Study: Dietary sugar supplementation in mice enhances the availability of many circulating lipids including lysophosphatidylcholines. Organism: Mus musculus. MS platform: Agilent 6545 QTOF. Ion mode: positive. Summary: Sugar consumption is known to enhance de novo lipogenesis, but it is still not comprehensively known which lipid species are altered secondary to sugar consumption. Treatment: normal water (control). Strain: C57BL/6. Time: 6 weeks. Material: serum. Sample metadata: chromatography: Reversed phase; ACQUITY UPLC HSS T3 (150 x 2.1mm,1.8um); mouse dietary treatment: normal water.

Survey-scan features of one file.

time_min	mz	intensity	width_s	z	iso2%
22.75	992.8	3.1e2	2	-	-
22.76	816.7	4.6e2	18	-	-
22.76	778.7	3.6e2	9	-	-
22.76	733.6	3.3e2	2	-	-
22.77	665.6	4.1e2	6	-	-
22.77	1020.8	7.8e2	6	-	-
22.77	672.4	2.9e2	2	-	-
22.79	752.7	1.6e3	7	1	21
22.79	1008.7	4.8e2	19	-	-
22.79	880.7	4.7e2	5	-	-
22.79	847.7	3.3e2	11	-	-
22.80	766.7	9.3e2	5	1	-
22.81	965.7	1.6e3	10	-	-
22.81	980.8	3.1e2	5	-	-
22.82	915.7	3.6e2	6	-	-
22.82	936.6	3.1e2	10	-	-
22.83	966.7	1.0e3	12	-	-
22.83	1034.7	7.6e2	10	-	-
22.84	986.8	4.2e2	10	-	-
22.85	952.7	7.5e2	7	-	-
22.85	800.7	6.2e2	11	1	-
22.85	1007.7	5.5e2	9	-	-
22.85	1009.7	4.0e2	17	-	-
22.85	880.7	3.9e2	3	-	-
22.85	957.8	3.7e2	4	-	-
22.85	440.4	3.3e2	6	-	-
22.86	952.8	1.4e3	5	1	-
22.86	990.8	8.6e2	3	-	-
22.86	682.7	6.3e2	4	-	-
22.86	1000.8	5.2e2	9	1	-
22.86	1042.9	4.0e2	7	-	-
22.86	871.7	3.8e2	5	-	-
22.87	1054.3	1.3e3	5	1	-
22.87	982.8	7.4e2	5	1	-
22.87	1067.9	4.4e2	4	-	-
22.88	1078.9	1.5e3	5	1	-
22.88	1056.3	1.4e3	5	1	-
22.88	1021.8	9.8e2	11	1	-
22.88	1081.3	7.8e2	4	1	-
22.88	730.6	5.2e2	12	-	-
22.88	284.3	4.2e2	4	-	-
22.88	1035.7	3.9e2	9	-	-
22.88	792.6	3.4e2	5	-	-
22.89	843.7	8.2e2	20	-	-
22.89	912.8	4.7e2	6	-	-
22.89	954.8	4.1e2	5	-	-
22.90	1002.8	1.0e3	6	-	-
22.90	1018.7	3.7e2	9	-	-
22.91	1030.9	1.3e3	10	-	-
22.91	907.8	7.7e2	7	1	-
22.91	912.8	5.5e2	2	-	-
22.93	792.7	5.7e2	2	1	-
22.93	856.7	3.9e2	7	-	-
22.94	812.6	3.8e2	3	-	-
22.95	906.8	1.1e3	12	-	-
22.95	911.7	3.4e2	4	-	-
22.96	487.4	3.5e2	8	-	-
22.96	819.7	7.4e2	11	1	-
22.97	862.8	3.7e2	4	-	-
22.98	980.8	1.2e3	2	-	-
22.98	823.7	3.6e2	3	-	-
22.99	706.6	9.5e2	10	1	-
23.00	776.7	1.7e3	4	-	-
23.00	932.8	1.0e3	9	1	-
23.00	915.7	9.7e2	5	1	-
23.00	849.7	9.2e2	2	-	-
23.00	888.8	5.5e2	8	-	-
23.00	778.7	5.0e2	10	-	-
23.00	1018.9	4.3e2	3	-	-
23.00	962.8	3.2e2	9	-	-
23.01	818.7	1.4e3	12	-	-
23.01	984.7	6.5e2	7	1	-
23.01	935.8	3.5e2	4	-	-
23.01	953.8	3.2e2	2	-	-
23.01	367.3	4.6e2	5	-	-
23.01	957.7	3.5e2	5	-	-
23.01	663.5	2.9e2	3	-	-
23.02	1067.9	4.9e2	8	-	-
23.02	284.3	4.3e2	6	-	-
23.03	898.8	1.0e3	4	-	-
23.04	849.7	1.0e3	2	-	-
23.04	929.8	7.1e2	7	-	-
23.04	1043.9	5.5e2	3	-	-
23.05	873.8	8.7e2	3	-	-
23.06	958.8	5.9e2	7	-	-
23.06	959.8	5.8e2	4	-	-
23.06	1026.8	2.9e2	4	-	-
23.06	369.4	1.4e3	7	-	-
23.06	928.8	1.1e3	8	-	-
23.06	790.7	8.4e2	9	1	-
23.06	711.6	3.8e2	8	-	-
23.07	849.7	1.2e3	4	1	-
23.07	968.8	9.7e2	2	-	-
23.07	916.8	7.6e2	8	-	-
23.07	478.4	3.3e2	5	-	-
23.08	283.3	9.3e2	13	-	-
23.08	722.6	8.5e2	4	1	-
23.08	780.7	4.0e2	9	-	-
23.08	959.8	3.3e2	5	-	-
23.09	891.7	5.5e2	13	-	-
23.09	908.7	4.6e2	4	-	-
23.09	370.4	4.5e2	9	-	-
23.10	880.7	6.6e2	5	-	-
23.11	960.7	4.4e2	5	-	-
23.11	986.7	3.5e2	6	-	-
23.11	882.8	9.6e2	7	-	-
23.11	953.8	5.1e2	7	-	-
23.11	904.7	4.1e2	5	-	-
23.11	937.8	3.0e2	3	-	-
23.12	1022.8	7.2e2	5	-	-
23.12	913.7	4.4e2	12	-	-
23.13	881.7	5.5e2	5	-	-
23.13	919.8	3.5e2	3	-	-
23.14	941.7	1.6e3	8	1	-
23.14	1019.8	5.4e2	5	-	-
23.14	1011.7	5.0e2	16	-	-
23.14	806.7	4.0e2	9	-	-
23.15	993.7	7.0e2	13	1	-
23.15	883.8	5.9e2	7	-	-
23.16	976.8	1.4e3	5	1	-
23.16	1129.3	1.3e3	5	1	-
23.16	1128.3	1.1e3	5	-	-
23.16	1157.3	7.2e2	5	1	-
23.16	575.5	6.5e2	5	1	-
23.16	962.8	5.7e2	6	-	-
23.16	1023.8	4.5e2	4	-	-
23.16	1010.7	7.9e2	9	-	-
23.16	936.8	3.5e2	2	-	-
23.16	874.8	3.1e2	9	-	-
23.16	832.7	3.1e2	2	-	-
23.17	752.7	1.8e3	2	-	-
23.17	983.7	5.5e2	16	-	-
23.17	766.7	5.5e2	3	-	-
23.17	961.8	4.1e2	8	-	-
23.18	1156.3	7.5e2	5	-	-
23.18	1155.3	5.6e2	5	-	-
23.18	1002.8	5.3e2	5	1	-
23.19	754.7	6.1e2	7	-	-
23.19	832.7	5.6e2	9	1	-
23.20	1056.9	3.1e2	5	-	-
23.21	967.7	8.3e2	8	-	-
23.21	767.7	7.1e2	5	-	-
23.21	1009.7	3.7e2	4	-	-
23.21	370.4	3.1e2	7	-	-
23.22	1036.7	3.4e2	6	-	-
23.23	682.6	1.1e3	6	1	-
23.23	700.6	5.8e2	3	-	-
23.23	672.4	3.8e2	5	-	-
23.23	792.6	3.0e2	5	-	-
23.24	766.7	1.2e3	5	-	-
23.24	960.7	2.9e2	2	-	-
23.25	863.7	6.8e2	5	1	-
23.25	501.4	6.5e2	10	-	-
23.25	914.8	5.9e2	4	-	-
23.25	770.7	4.8e2	6	-	-
23.25	687.6	4.2e2	4	-	-
23.25	284.3	3.5e2	16	-	-
23.25	700.5	3.4e2	12	-	-
23.25	928.8	1.3e3	6	1	-
23.25	743.6	3.9e2	3	-	-
23.25	889.7	3.8e2	4	-	-
23.25	849.7	3.7e2	2	-	-
23.25	911.8	2.9e2	6	-	-
23.26	885.8	9.5e2	8	-	-
23.26	739.6	5.3e2	6	-	-
23.26	883.8	4.8e2	5	-	-
23.27	838.8	3.4e2	4	-	-
23.28	890.7	3.1e2	4	-	-
23.29	283.3	8.4e2	9	-	-
23.29	738.6	8.1e2	7	-	-
23.29	886.8	4.2e2	5	-	-
23.30	884.8	1.5e3	7	-	-
23.30	908.8	1.1e3	4	-	-
23.30	952.8	6.8e2	6	-	-
23.30	987.7	6.7e2	6	-	-
23.30	768.7	5.6e2	11	-	-
23.30	943.7	9.0e2	8	-	-
23.30	952.8	8.5e2	4	1	-
23.30	954.8	7.6e2	6	-	-
23.30	864.8	6.3e2	3	-	-
23.31	794.7	1.1e3	6	1	-
23.31	959.7	5.0e2	5	1	-
23.31	529.4	3.1e2	6	-	-
23.32	998.8	1.2e3	8	1	-
23.32	917.7	1.1e3	7	1	-
23.32	978.8	8.2e2	6	-	-
23.32	986.7	7.4e2	6	-	-
23.32	995.7	4.2e2	6	-	-
23.32	963.8	4.2e2	3	1	-
23.32	487.4	4.0e2	12	-	-
23.32	939.7	3.6e2	4	-	-
23.32	672.4	3.2e2	3	-	-
23.33	944.7	6.5e2	7	-	-
23.33	1012.7	5.4e2	7	1	-
23.33	1033.9	5.2e2	6	-	-
23.33	985.7	4.7e2	5	-	-
23.33	865.8	4.1e2	3	-	-
23.33	478.4	3.1e2	5	-	-
23.34	930.8	5.8e2	7	-	-
23.34	969.7	5.5e2	6	1	-
